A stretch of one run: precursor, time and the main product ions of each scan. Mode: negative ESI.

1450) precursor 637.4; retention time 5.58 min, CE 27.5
mz[279.4]=3;mz[281.2]=5;mz[295.2]=22;mz[296.2]=4;mz[316.7]=8;mz[317.5]=100
mz[318.5]=74;mz[319.5]=4;mz[367.4]=4;mz[384.8]=4;mz[418.5]=3;mz[480.7]=2
mz[501.8]=2;mz[505.4]=47;mz[506.5]=66;mz[622.4]=3;mz[633.9]=3;mz[637.7]=3

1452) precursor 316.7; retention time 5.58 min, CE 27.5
mz[281.1]=2;mz[285.4]=2;mz[296.7]=16;mz[297.5]=100;mz[298.5]=4;mz[313.6]=3

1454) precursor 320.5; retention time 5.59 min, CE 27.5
mz[299.6]=100

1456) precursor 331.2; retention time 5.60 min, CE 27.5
mz[313.3]=100;mz[314.3]=21;mz[331.3]=5

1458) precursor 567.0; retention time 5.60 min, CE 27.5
mz[299.2]=14;mz[311.5]=21;mz[313.2]=18;mz[336.7]=59;mz[337.5]=20;mz[339.4]=41
mz[352.3]=24;mz[354.3]=16;mz[364.4]=34;mz[365.4]=16;mz[518.6]=61;mz[522.9]=31
mz[534.7]=49;mz[535.6]=100;mz[549.0]=37;mz[549.9]=32;mz[565.3]=21;mz[566.6]=25

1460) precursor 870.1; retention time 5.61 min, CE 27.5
mz[285.4]=2;mz[723.6]=34;mz[749.5]=50;mz[750.4]=12;mz[793.4]=8;mz[794.6]=2
mz[807.9]=14;mz[808.5]=100

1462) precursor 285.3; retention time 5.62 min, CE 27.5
mz[124.2]=5;mz[137.3]=3;mz[174.3]=5;mz[250.2]=19;mz[266.3]=100;mz[267.3]=29
mz[285.4]=18

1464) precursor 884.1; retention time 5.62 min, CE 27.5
mz[281.3]=19;mz[336.3]=17;mz[391.3]=20;mz[424.3]=19;mz[507.1]=17;mz[597.2]=20
mz[702.8]=23;mz[722.9]=44;mz[735.3]=37;mz[749.8]=27;mz[761.2]=16;mz[797.3]=26
mz[808.4]=89;mz[820.4]=100;mz[822.8]=27;mz[824.7]=19;mz[862.9]=15;mz[865.6]=15

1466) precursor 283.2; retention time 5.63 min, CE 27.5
mz[174.0]=1;mz[225.4]=2;mz[255.1]=2;mz[265.3]=61;mz[266.2]=22;mz[269.3]=10
mz[283.3]=100

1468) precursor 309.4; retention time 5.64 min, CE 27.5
mz[112.9]=2;mz[135.2]=3;mz[149.0]=3;mz[169.2]=5;mz[191.2]=3;mz[213.3]=3
mz[217.1]=4;mz[247.0]=7;mz[264.0]=2;mz[265.2]=9;mz[273.2]=3;mz[281.2]=4
mz[289.7]=4;mz[291.3]=100;mz[292.4]=27;mz[294.3]=5;mz[309.2]=28

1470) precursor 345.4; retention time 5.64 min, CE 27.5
mz[313.3]=100;mz[314.2]=14;mz[331.3]=4

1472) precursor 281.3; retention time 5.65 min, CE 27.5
mz[95.0]=5;mz[135.3]=5;mz[155.1]=4;mz[185.0]=3;mz[222.1]=2;mz[223.1]=3
mz[237.3]=2;mz[239.2]=3;mz[248.2]=5;mz[249.3]=3;mz[253.0]=6;mz[254.2]=3
mz[260.2]=3;mz[262.2]=70;mz[263.2]=100;mz[264.3]=12;mz[266.2]=2;mz[281.3]=85

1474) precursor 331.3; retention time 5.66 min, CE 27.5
mz[313.2]=100;mz[314.3]=23;mz[331.3]=5

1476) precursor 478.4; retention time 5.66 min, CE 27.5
mz[281.2]=100

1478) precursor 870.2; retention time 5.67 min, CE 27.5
mz[508.4]=2;mz[723.4]=36;mz[749.5]=49;mz[750.4]=11;mz[793.0]=3;mz[793.6]=5
mz[807.9]=13;mz[808.6]=100

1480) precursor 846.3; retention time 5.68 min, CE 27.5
mz[697.5]=2;mz[699.5]=6;mz[710.6]=2;mz[723.4]=8;mz[724.4]=6;mz[725.5]=14
mz[726.6]=3;mz[768.6]=3;mz[769.6]=5;mz[782.5]=9;mz[783.4]=4;mz[784.5]=14
mz[794.5]=100;mz[795.5]=36;mz[796.4]=7

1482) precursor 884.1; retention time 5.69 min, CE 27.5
mz[367.4]=2;mz[511.4]=4;mz[602.3]=4;mz[642.4]=3;mz[722.7]=4;mz[723.4]=17
mz[735.3]=15;mz[736.4]=4;mz[737.3]=3;mz[749.4]=30;mz[750.5]=5;mz[761.4]=2
mz[806.1]=5;mz[807.8]=15;mz[808.6]=100;mz[820.3]=27;mz[821.3]=13;mz[822.4]=9

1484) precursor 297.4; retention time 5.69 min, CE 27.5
mz[183.0]=30;mz[183.9]=12;mz[184.8]=10;mz[197.4]=9;mz[226.0]=11;mz[251.2]=11
mz[252.2]=9;mz[253.1]=34;mz[265.0]=12;mz[266.3]=13;mz[268.4]=11;mz[278.1]=16
mz[279.3]=100;mz[280.3]=43;mz[281.1]=33;mz[282.2]=50;mz[294.2]=20;mz[297.3]=78

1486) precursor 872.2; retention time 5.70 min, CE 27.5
mz[508.4]=2;mz[723.4]=29;mz[724.5]=11;mz[749.5]=39;mz[750.5]=26;mz[751.4]=5
mz[793.4]=7;mz[794.5]=3;mz[808.4]=100;mz[809.5]=42

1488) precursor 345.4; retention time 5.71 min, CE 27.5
mz[313.2]=100;mz[314.2]=22;mz[331.2]=5

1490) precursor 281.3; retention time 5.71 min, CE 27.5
mz[148.9]=7;mz[205.8]=6;mz[207.0]=5;mz[209.2]=4;mz[222.1]=4;mz[225.0]=7
mz[235.6]=7;mz[237.2]=17;mz[245.3]=3;mz[248.0]=14;mz[249.0]=9;mz[251.2]=4
mz[253.1]=9;mz[261.2]=10;mz[262.4]=89;mz[263.3]=89;mz[264.3]=20;mz[281.3]=100

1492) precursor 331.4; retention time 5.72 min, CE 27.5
mz[313.2]=100;mz[314.2]=19;mz[331.2]=3

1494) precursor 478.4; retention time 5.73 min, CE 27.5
mz[281.2]=100;mz[282.3]=9

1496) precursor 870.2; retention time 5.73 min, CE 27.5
mz[285.3]=2;mz[508.4]=4;mz[723.5]=36;mz[749.4]=51;mz[750.4]=14;mz[793.4]=8
mz[794.4]=2;mz[807.7]=8;mz[808.5]=100

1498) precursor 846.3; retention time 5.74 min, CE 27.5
mz[697.5]=6;mz[699.5]=11;mz[713.6]=4;mz[723.4]=13;mz[724.5]=8;mz[725.5]=43
mz[726.5]=7;mz[767.8]=4;mz[768.7]=3;mz[769.6]=9;mz[782.5]=7;mz[783.5]=11
mz[784.6]=38;mz[794.5]=100;mz[795.5]=39;mz[796.5]=8

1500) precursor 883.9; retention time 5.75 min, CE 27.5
mz[278.7]=6;mz[305.7]=12;mz[410.3]=8;mz[415.4]=8;mz[416.3]=13;mz[502.1]=10
mz[735.4]=31;mz[742.6]=7;mz[749.7]=6;mz[761.0]=7;mz[803.1]=7;mz[806.5]=10
mz[820.4]=100;mz[821.6]=19;mz[838.1]=6;mz[851.3]=10;mz[852.5]=5;mz[858.4]=11

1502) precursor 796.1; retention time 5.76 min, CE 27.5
mz[262.1]=7;mz[303.3]=11;mz[311.3]=16;mz[476.3]=29;mz[518.6]=9;mz[536.5]=16
mz[680.5]=22;mz[681.5]=6;mz[694.7]=9;mz[698.5]=12;mz[731.3]=76;mz[732.3]=21
mz[733.3]=7;mz[749.3]=100;mz[750.2]=30;mz[751.2]=7;mz[775.2]=68;mz[776.0]=7

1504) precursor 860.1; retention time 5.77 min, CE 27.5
mz[281.4]=12;mz[417.2]=12;mz[420.4]=13;mz[516.8]=12;mz[554.4]=31;mz[577.9]=16
mz[579.4]=27;mz[580.3]=32;mz[581.4]=15;mz[697.4]=24;mz[723.5]=28;mz[727.6]=100
mz[728.7]=35;mz[769.7]=43;mz[770.7]=34;mz[782.4]=38;mz[783.5]=37;mz[798.7]=14

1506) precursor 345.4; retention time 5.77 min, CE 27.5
mz[313.3]=100;mz[314.3]=16;mz[331.3]=4

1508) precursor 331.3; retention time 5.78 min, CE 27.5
mz[313.3]=100;mz[314.3]=21;mz[331.3]=4

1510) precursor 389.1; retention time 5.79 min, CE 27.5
mz[271.2]=3;mz[297.2]=100;mz[315.3]=79

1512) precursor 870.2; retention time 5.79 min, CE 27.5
mz[722.9]=5;mz[723.5]=28;mz[749.5]=42;mz[750.5]=10;mz[793.2]=11;mz[808.4]=100

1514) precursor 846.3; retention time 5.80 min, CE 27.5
mz[697.6]=3;mz[698.5]=3;mz[699.6]=38;mz[710.6]=5;mz[723.5]=10;mz[724.7]=16
mz[725.5]=86;mz[726.5]=20;mz[767.7]=3;mz[768.7]=9;mz[769.5]=13;mz[770.7]=4
mz[782.5]=9;mz[784.5]=100;mz[794.5]=70;mz[795.5]=30;mz[796.6]=5;mz[808.4]=2

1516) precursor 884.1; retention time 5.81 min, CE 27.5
mz[281.3]=11;mz[297.2]=12;mz[305.1]=22;mz[417.3]=20;mz[501.3]=15;mz[578.7]=12
mz[579.5]=12;mz[581.3]=13;mz[619.6]=11;mz[723.4]=17;mz[735.5]=21;mz[736.4]=12
mz[749.6]=12;mz[761.7]=12;mz[808.4]=87;mz[811.1]=16;mz[820.5]=100;mz[851.2]=20

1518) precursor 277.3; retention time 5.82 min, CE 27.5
mz[179.2]=4;mz[205.1]=3;mz[233.2]=100;mz[257.2]=3;mz[259.1]=35;mz[260.1]=3
mz[275.4]=2

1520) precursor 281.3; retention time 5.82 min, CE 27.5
mz[125.1]=3;mz[209.6]=3;mz[221.4]=2;mz[223.1]=6;mz[225.5]=4;mz[234.4]=3
mz[237.1]=7;mz[245.3]=10;mz[246.4]=3;mz[248.4]=6;mz[249.2]=3;mz[253.4]=7
mz[260.0]=5;mz[261.2]=4;mz[262.2]=66;mz[263.2]=100;mz[264.3]=10;mz[281.2]=40

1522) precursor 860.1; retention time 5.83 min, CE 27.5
mz[280.1]=27;mz[415.2]=50;mz[577.4]=22;mz[578.4]=57;mz[697.2]=60;mz[698.6]=88
mz[699.4]=31;mz[723.4]=78;mz[727.7]=90;mz[728.7]=100;mz[729.6]=26;mz[769.8]=77
mz[770.6]=71;mz[782.4]=56;mz[783.6]=26;mz[796.5]=36;mz[808.4]=24;mz[845.4]=36

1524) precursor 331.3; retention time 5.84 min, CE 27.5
mz[313.3]=100;mz[314.2]=22;mz[331.3]=4

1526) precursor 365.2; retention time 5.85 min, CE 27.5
mz[273.2]=100;mz[291.2]=42

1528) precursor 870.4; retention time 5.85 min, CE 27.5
mz[723.5]=31;mz[749.5]=39;mz[750.4]=9;mz[792.8]=2;mz[793.4]=7;mz[808.4]=100

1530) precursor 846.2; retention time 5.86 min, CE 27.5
mz[697.6]=2;mz[699.4]=41;mz[723.4]=5;mz[725.5]=100;mz[726.5]=17;mz[768.4]=2
mz[769.6]=16;mz[770.5]=3;mz[782.5]=5;mz[784.0]=15;mz[784.6]=92;mz[794.5]=27
mz[795.5]=11;mz[808.5]=3;mz[809.5]=2

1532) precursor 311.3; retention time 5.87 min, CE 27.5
mz[183.0]=18;mz[183.9]=2;mz[197.1]=4;mz[201.2]=5;mz[247.4]=3;mz[268.2]=3
mz[278.3]=4;mz[279.2]=3;mz[293.5]=100;mz[294.3]=17;mz[311.4]=26

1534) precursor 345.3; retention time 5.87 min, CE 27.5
mz[313.3]=100;mz[314.3]=15;mz[331.2]=3

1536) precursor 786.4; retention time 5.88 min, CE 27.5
mz[279.3]=3;mz[281.3]=6;mz[283.3]=2;mz[293.4]=3;mz[417.2]=17;mz[435.3]=5
mz[699.4]=100

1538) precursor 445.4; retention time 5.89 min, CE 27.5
mz[191.0]=10;mz[295.2]=4;mz[313.3]=100;mz[314.3]=19;mz[331.3]=3;mz[415.4]=30
mz[416.4]=10;mz[427.4]=11;mz[428.4]=4

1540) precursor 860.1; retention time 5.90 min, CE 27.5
mz[281.3]=67;mz[417.3]=43;mz[579.3]=26;mz[580.5]=34;mz[596.8]=23;mz[699.8]=21
mz[723.6]=18;mz[725.5]=67;mz[727.7]=59;mz[728.8]=37;mz[769.6]=100;mz[770.7]=69
mz[782.7]=17;mz[784.7]=48;mz[796.0]=17;mz[798.5]=25;mz[801.7]=36;mz[841.3]=23

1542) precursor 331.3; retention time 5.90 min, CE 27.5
mz[313.3]=100;mz[314.2]=17;mz[331.3]=3

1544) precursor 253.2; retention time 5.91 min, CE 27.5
mz[83.1]=1;mz[97.2]=1;mz[110.9]=1;mz[183.0]=1;mz[209.2]=1;mz[235.2]=22
mz[236.3]=5;mz[253.2]=100

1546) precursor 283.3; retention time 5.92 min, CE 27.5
mz[83.0]=5;mz[117.9]=3;mz[133.0]=4;mz[135.2]=4;mz[149.1]=4;mz[185.1]=6
mz[187.1]=4;mz[222.0]=4;mz[222.9]=3;mz[225.3]=2;mz[238.1]=3;mz[239.0]=5
mz[250.0]=3;mz[263.1]=4;mz[264.6]=25;mz[265.2]=66;mz[266.2]=20;mz[283.3]=100

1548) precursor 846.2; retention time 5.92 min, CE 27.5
mz[699.4]=38;mz[725.5]=100;mz[726.4]=22;mz[769.4]=14;mz[784.5]=99;mz[794.5]=4

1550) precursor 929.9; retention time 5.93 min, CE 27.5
mz[583.3]=13;mz[766.4]=24;mz[767.3]=27;mz[781.3]=34;mz[793.4]=19;mz[794.9]=42
mz[806.9]=19;mz[807.9]=29;mz[826.8]=25;mz[847.1]=14;mz[852.6]=17;mz[866.1]=53
mz[866.7]=100;mz[867.6]=28;mz[873.4]=21;mz[883.9]=19;mz[885.3]=22;mz[928.3]=19

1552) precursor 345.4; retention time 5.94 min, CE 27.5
mz[313.3]=100;mz[314.3]=14;mz[331.3]=3

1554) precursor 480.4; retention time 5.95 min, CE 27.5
mz[408.3]=9;mz[409.4]=100;mz[421.4]=3;mz[423.3]=6;mz[424.4]=65;mz[425.4]=10
mz[437.4]=3

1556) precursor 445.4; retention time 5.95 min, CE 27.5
mz[191.0]=9;mz[295.3]=5;mz[313.3]=100;mz[314.3]=19;mz[331.2]=4;mz[415.3]=35
mz[416.3]=11;mz[427.4]=13;mz[428.4]=5

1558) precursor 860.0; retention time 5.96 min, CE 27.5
mz[241.0]=7;mz[281.3]=100;mz[297.1]=11;mz[417.3]=43;mz[579.3]=84;mz[597.4]=19
mz[698.6]=5;mz[699.4]=5;mz[725.7]=22;mz[727.5]=24;mz[728.5]=10;mz[769.0]=6
mz[769.7]=20;mz[770.8]=23;mz[784.2]=5;mz[798.0]=6;mz[798.8]=5;mz[814.1]=9

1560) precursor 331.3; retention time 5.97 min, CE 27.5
mz[313.3]=100;mz[314.3]=18;mz[331.3]=3

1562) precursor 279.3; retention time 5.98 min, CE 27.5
mz[234.1]=6;mz[259.1]=5;mz[261.2]=100;mz[262.2]=15;mz[279.2]=8

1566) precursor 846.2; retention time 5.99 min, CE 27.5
mz[699.5]=38;mz[725.4]=95;mz[726.4]=19;mz[769.4]=15;mz[784.5]=100

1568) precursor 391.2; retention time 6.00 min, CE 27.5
mz[299.2]=100;mz[317.1]=44

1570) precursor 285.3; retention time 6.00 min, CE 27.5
mz[83.0]=3;mz[109.1]=4;mz[123.0]=6;mz[159.0]=9;mz[160.9]=7;mz[163.2]=3
mz[174.1]=69;mz[175.2]=9;mz[181.2]=4;mz[189.1]=11;mz[201.1]=17;mz[239.1]=4
mz[243.2]=3;mz[255.3]=4;mz[265.2]=9;mz[266.3]=4;mz[267.2]=100;mz[268.2]=20

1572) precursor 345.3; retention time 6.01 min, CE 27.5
mz[313.4]=100;mz[314.2]=13;mz[331.3]=4

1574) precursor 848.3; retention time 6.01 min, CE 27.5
mz[699.5]=37;mz[700.5]=15;mz[725.5]=100;mz[726.4]=63;mz[727.4]=9;mz[769.5]=12
mz[770.4]=8;mz[784.5]=92;mz[785.6]=42

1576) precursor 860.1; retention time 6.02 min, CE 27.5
mz[281.2]=67;mz[297.1]=10;mz[417.2]=55;mz[435.2]=10;mz[579.4]=100;mz[597.4]=18
mz[699.4]=9;mz[723.6]=4;mz[725.4]=19;mz[727.8]=28;mz[728.9]=4;mz[769.7]=12
mz[770.7]=25;mz[784.5]=16;mz[798.5]=5;mz[816.3]=6;mz[822.6]=4;mz[844.6]=5

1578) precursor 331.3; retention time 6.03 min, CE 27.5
mz[313.2]=100;mz[314.3]=18;mz[331.3]=4

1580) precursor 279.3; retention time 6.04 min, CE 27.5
mz[243.3]=4;mz[259.3]=5;mz[261.2]=100;mz[262.3]=14

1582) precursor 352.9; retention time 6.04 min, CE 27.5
mz[202.9]=14;mz[207.1]=6;mz[223.4]=9;mz[235.1]=30;mz[278.6]=17;mz[279.3]=31
mz[309.3]=35;mz[310.2]=25;mz[311.3]=13;mz[320.2]=14;mz[321.2]=11;mz[324.4]=42
mz[325.3]=18;mz[334.4]=6;mz[335.3]=21;mz[336.3]=92;mz[337.3]=100;mz[338.3]=21

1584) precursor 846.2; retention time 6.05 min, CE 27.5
mz[699.4]=38;mz[725.4]=99;mz[726.6]=19;mz[769.5]=13;mz[784.6]=100

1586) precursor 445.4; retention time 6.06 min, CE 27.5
mz[191.0]=11;mz[295.3]=5;mz[313.3]=100;mz[314.3]=20;mz[331.3]=4;mz[415.3]=32
mz[416.4]=11;mz[427.4]=12;mz[428.5]=5

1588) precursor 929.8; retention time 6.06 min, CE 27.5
mz[307.1]=54;mz[700.4]=40;mz[766.8]=94;mz[767.8]=81;mz[770.7]=54;mz[771.6]=48
mz[781.2]=100;mz[784.4]=53;mz[807.6]=76;mz[852.6]=56;mz[866.5]=68;mz[872.0]=34
mz[883.9]=48;mz[885.2]=38;mz[900.8]=37;mz[912.9]=47;mz[913.8]=66;mz[928.0]=50

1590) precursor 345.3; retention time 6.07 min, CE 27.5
mz[313.3]=100;mz[314.3]=14;mz[331.2]=3

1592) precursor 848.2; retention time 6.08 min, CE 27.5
mz[699.5]=43;mz[700.5]=15;mz[725.5]=100;mz[726.5]=62;mz[727.6]=9;mz[769.4]=10
mz[770.5]=8;mz[784.5]=88;mz[785.6]=42

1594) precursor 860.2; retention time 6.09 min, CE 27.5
mz[417.4]=3;mz[698.9]=6;mz[699.5]=28;mz[713.2]=3;mz[724.9]=3;mz[725.5]=62
mz[726.5]=9;mz[727.6]=6;mz[769.6]=17;mz[770.8]=5;mz[782.7]=2;mz[784.5]=100
mz[798.5]=27

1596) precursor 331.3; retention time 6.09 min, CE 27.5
mz[313.3]=100;mz[314.3]=16;mz[331.2]=3

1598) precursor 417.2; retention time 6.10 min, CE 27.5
mz[325.2]=43;mz[343.2]=100;mz[385.3]=2

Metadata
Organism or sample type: Rattus norvegicus
Acquired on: Thermo Q Exactive Orbitrap
Study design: Study of cerebral metabolite pools in rat brain after acute cocaine injection and after withdrawal following repeated cocaine, compared with controls.
Method: negative mode, reversed phase C18-PFP
Material: brain tissue
Sample: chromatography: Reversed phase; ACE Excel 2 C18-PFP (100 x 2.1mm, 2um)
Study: Cocaine administration and withdrawal
